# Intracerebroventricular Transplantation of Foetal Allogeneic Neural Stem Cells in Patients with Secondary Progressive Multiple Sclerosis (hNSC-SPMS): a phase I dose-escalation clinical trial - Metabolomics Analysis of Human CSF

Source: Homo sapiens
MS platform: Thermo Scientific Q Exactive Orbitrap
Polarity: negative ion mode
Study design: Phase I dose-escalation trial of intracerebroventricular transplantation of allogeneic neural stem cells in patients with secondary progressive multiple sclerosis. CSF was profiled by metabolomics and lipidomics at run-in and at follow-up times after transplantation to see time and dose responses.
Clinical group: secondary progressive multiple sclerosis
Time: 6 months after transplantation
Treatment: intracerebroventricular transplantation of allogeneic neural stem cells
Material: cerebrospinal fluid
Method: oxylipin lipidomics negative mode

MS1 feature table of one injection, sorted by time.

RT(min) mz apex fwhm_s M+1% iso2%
5.79 391.091 2.5e4 2 - -
5.79 465.093 2.3e4 3 - -
5.80 734.096 1.7e5 2 57 47
5.80 167.019 8.1e4 5 - -
5.80 300.044 4.6e4 5 - -
5.80 299.051 4.2e4 3 - -
5.80 169.034 3.8e4 4 - -
5.80 150.988 3.8e4 5 - -
5.80 135.030 2.1e4 3 - -
5.80 641.107 3.2e5 5 66 38
5.80 741.117 3.4e4 1 - -
5.80 323.220 2.9e4 2 - -
5.81 255.233 2.1e5 2 - -
5.81 490.997 1.8e5 4 39 -
5.81 756.115 1.2e5 2 - -
5.81 403.306 6.6e4 1 - -
5.81 758.114 6.5e4 2 56 -
5.81 770.133 2.6e4 1 - -
5.81 378.275 2.4e4 2 - -
5.81 447.064 1.6e5 3 37 22
5.81 357.014 1.4e5 3 20 -
5.82 565.109 4.0e4 3 - -
5.82 667.142 2.1e5 2 60 -
5.82 685.152 2.0e5 2 63 45
5.82 223.375 1.0e5 2 - -
5.82 239.444 8.8e4 2 - -
5.82 721.127 7.9e4 2 59 84
5.82 206.996 3.8e4 6 - -
5.83 797.127 1.6e5 3 66 82
5.83 715.126 1.6e5 3 59 -
5.83 761.149 1.5e5 2 60 45
5.83 793.169 1.4e5 2 77 81
5.83 222.680 1.1e5 1 - -
5.83 238.673 1.0e5 1 - -
5.83 283.086 7.1e4 5 - -
5.83 731.121 6.6e4 1 - -
5.83 492.996 4.3e4 4 - -
5.83 159.040 3.2e4 3 - -
5.83 152.082 2.7e4 2 - -
5.84 625.149 2.5e5 2 57 34
5.84 655.066 1.4e5 3 53 46
5.84 581.105 7.2e4 2 - -
5.84 227.022 5.0e4 6 - -
5.84 565.016 4.9e4 4 47 -
5.84 463.059 4.1e4 3 - -
5.84 579.070 2.3e5 3 48 32
5.84 728.110 2.7e4 6 - -
5.85 657.159 2.4e5 15 - -
5.85 114.008 2.3e4 2 - -
5.85 233.104 2.1e4 2 - -
5.86 520.104 1.9e5 2 - -
5.86 713.054 4.6e4 3 - -
5.86 641.014 4.1e4 1 - -
5.86 654.087 1.6e5 5 - -
5.86 658.159 9.7e4 16 36 -
5.86 521.101 9.5e4 2 - -
5.86 750.135 3.6e4 5 - -
5.87 171.055 2.6e4 4 - -
5.88 779.116 1.6e5 3 69 91
5.88 129.032 3.3e4 6 - -
5.88 168.040 2.8e4 2 - -
5.88 250.156 2.3e4 2 - -
5.89 283.264 1.0e5 2 - -
5.89 773.206 4.5e4 4 - -
5.89 250.119 2.4e4 3 - -
5.90 567.088 2.9e5 3 - -
5.90 719.149 1.9e5 4 71 88
5.90 655.087 1.5e5 5 38 -
5.90 752.194 7.7e4 2 66 58
5.90 563.130 6.5e4 3 52 -
5.90 767.209 5.4e4 3 - -
5.90 774.206 4.7e4 2 - -
5.90 591.608 4.1e4 2 - -
5.90 766.209 3.8e4 3 - -
5.90 769.188 3.3e4 1 - -
5.90 569.086 7.7e4 3 29 -
5.90 594.630 6.6e4 2 - -
5.90 727.110 3.8e4 6 - -
5.90 713.147 2.6e4 2 - -
5.92 161.058 2.3e4 8 - -
5.93 449.312 3.7e4 4 - -
5.93 226.073 2.2e4 3 - -
5.93 267.135 2.0e4 3 - -
5.94 317.072 2.1e4 4 - -
5.95 129.032 4.4e4 5 - -
5.95 112.075 2.2e4 4 - -
5.95 297.153 2.0e4 10 - -
5.96 767.532 4.0e4 2 - -
5.96 159.040 2.3e4 3 - -
5.97 127.039 2.2e4 4 - -
5.97 326.188 2.0e4 3 - -
5.97 491.359 5.7e4 5 - -
5.97 141.045 4.0e4 10 - -
5.98 781.548 4.7e4 2 - -
5.99 795.564 4.8e4 3 - -
5.99 499.090 2.3e4 3 - -
5.99 117.008 2.0e4 4 - -
5.99 769.547 3.6e4 3 - -
5.99 473.400 3.3e4 2 - -
6.01 141.055 2.1e4 7 - -
6.01 249.978 2.0e4 4 - -
6.01 108.008 2.5e4 4 - -
6.03 114.008 2.4e4 14 - -
6.04 191.057 2.4e4 16 - -
6.04 262.120 2.2e4 4 - -
6.04 129.032 6.0e4 6 - -
6.04 120.027 2.2e4 9 - -
6.04 220.072 2.0e4 6 - -
6.05 219.077 2.1e4 3 - -
6.06 143.048 2.2e4 5 - -
6.06 225.007 2.0e4 2 - -
6.08 294.146 2.9e4 24 - -
6.08 223.375 2.9e4 5 - -
6.08 151.061 2.7e4 19 - -
6.08 224.129 2.6e4 14 - -
6.08 253.119 2.3e4 16 - -
6.08 170.118 2.1e4 6 - -
6.08 595.100 2.1e4 12 - -
6.09 155.090 2.4e4 12 - -
6.09 224.103 2.0e4 2 - -
6.10 159.040 3.1e4 8 - -
6.10 112.075 2.4e4 6 - -
6.12 235.145 2.3e4 4 - -
6.12 114.074 2.1e4 4 - -
6.12 126.018 2.8e4 33 - -
6.14 618.477 6.7e4 5 31 -
6.14 272.151 2.4e4 11 - -
6.14 388.097 2.3e4 6 - -
6.14 208.097 2.3e4 13 - -
6.14 224.103 2.0e4 7 - -
6.14 233.129 2.2e4 10 - -
6.15 226.119 2.2e4 12 - -
6.16 228.078 2.2e4 5 - -
6.17 219.077 2.2e4 5 - -
6.18 172.038 2.3e4 8 - -
6.19 194.046 2.1e4 14 - -
6.19 790.146 2.0e4 2 - -
6.19 184.087 2.4e4 9 - -
6.21 161.054 2.3e4 5 - -
6.21 157.086 2.1e4 6 - -
6.21 391.073 2.0e4 10 - -
6.21 262.120 2.0e4 4 - -
6.22 223.120 3.0e4 32 - -
6.23 220.072 2.1e4 10 - -
6.23 257.104 2.1e4 5 - -
6.23 256.130 2.0e4 3 - -
6.23 114.074 2.0e4 6 - -
6.24 174.041 2.6e4 10 - -
6.24 511.116 2.5e4 13 - -
6.24 196.072 2.4e4 38 - -
6.25 198.041 3.3e4 29 - -
6.25 201.066 2.3e4 31 - -
6.25 127.039 2.3e4 14 - -
6.25 267.135 2.2e4 4 - -
6.25 231.113 2.0e4 7 - -
6.25 160.062 2.0e4 2 - -
6.28 196.051 2.1e4 7 - -
6.28 115.014 2.5e4 31 - -
6.28 119.043 2.4e4 16 - -
6.29 275.151 2.8e4 28 - -
6.29 192.085 2.3e4 7 - -
6.29 214.108 2.2e4 18 - -
6.29 213.124 2.2e4 6 - -
6.29 258.125 2.2e4 3 - -
6.29 157.076 2.1e4 4 - -
6.29 278.151 2.0e4 4 - -
6.30 228.078 2.4e4 10 - -
6.30 248.104 2.0e4 12 - -
6.30 388.097 2.0e4 4 - -
6.31 238.119 2.5e4 21 - -
6.32 224.103 2.6e4 10 - -
6.32 202.108 2.2e4 16 - -
6.32 141.055 2.2e4 8 - -
6.32 186.030 2.3e4 3 - -
6.32 172.038 2.2e4 3 - -
6.34 189.041 2.1e4 6 - -
6.34 435.082 2.1e4 7 - -
6.34 120.008 2.1e4 5 - -
6.35 142.015 2.1e4 3 - -
6.36 233.093 2.1e4 3 - -
6.36 194.047 2.7e4 13 - -
6.36 161.054 2.3e4 5 - -
6.36 122.011 2.1e4 21 - -
6.37 224.093 2.4e4 21 - -
6.38 162.019 2.0e4 3 - -
6.39 205.061 2.9e4 32 - -
6.39 113.023 2.2e4 3 - -
6.39 253.119 2.2e4 6 - -
6.39 145.058 2.1e4 3 - -
6.40 278.151 2.6e4 3 - -
6.40 201.103 2.1e4 6 - -
6.41 511.234 2.5e4 38 - -
6.41 117.008 2.2e4 8 - -
6.42 265.156 2.7e4 5 - -
6.42 172.038 2.1e4 2 - -
6.43 191.057 2.5e4 6 - -
6.43 186.041 2.1e4 14 - -
6.43 128.012 2.1e4 5 - -
6.43 140.058 2.0e4 4 - -
6.43 248.104 2.4e4 9 - -
